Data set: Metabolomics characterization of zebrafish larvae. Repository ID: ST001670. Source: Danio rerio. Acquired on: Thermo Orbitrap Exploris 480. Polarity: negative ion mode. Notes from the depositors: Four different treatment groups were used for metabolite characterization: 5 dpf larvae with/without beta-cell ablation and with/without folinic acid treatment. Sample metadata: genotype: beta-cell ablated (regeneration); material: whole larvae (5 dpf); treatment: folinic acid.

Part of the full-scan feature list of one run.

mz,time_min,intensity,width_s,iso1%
490.297,1.99,1.3e5,5,-
277.145,1.99,8.3e4,11,-
276.583,2.00,7.2e4,4,-
378.102,2.01,1.3e5,4,-
257.176,2.01,1.2e5,4,-
103.015,2.01,9.1e4,11,-
245.804,2.01,7.6e4,5,-
249.808,2.01,7.1e4,3,-
295.808,2.01,6.7e4,6,-
199.044,2.01,6.1e4,5,-
355.158,2.02,6.0e5,4,-
357.174,2.02,5.8e5,8,18
316.123,2.02,5.6e5,8,16
314.107,2.02,5.5e5,5,14
316.739,2.02,5.4e5,12,-
376.216,2.02,4.2e5,10,-
249.032,2.02,3.8e5,4,15
392.248,2.02,3.6e5,6,-
406.263,2.02,3.0e5,6,-
398.201,2.02,2.8e5,4,-
318.737,2.02,2.0e5,6,-
295.122,2.02,1.6e5,6,-
211.134,2.02,1.6e5,6,-
314.143,2.02,1.6e5,3,-
247.810,2.02,1.4e5,5,-
832.607,2.02,1.0e5,26,44
360.128,2.02,1.0e5,5,-
400.215,2.02,1.0e5,8,-
337.740,2.02,9.7e4,4,-
514.292,2.02,9.6e4,11,-
444.313,2.02,9.2e4,8,-
422.200,2.02,9.1e4,5,-
79.956,2.02,8.9e4,17,-
363.206,2.02,8.0e4,9,-
193.091,2.02,6.9e4,7,-
443.643,2.02,6.9e4,6,-
392.084,2.02,6.5e4,3,-
228.828,2.02,5.8e4,8,-
213.012,2.03,4.2e5,5,20
213.023,2.03,3.6e5,5,-
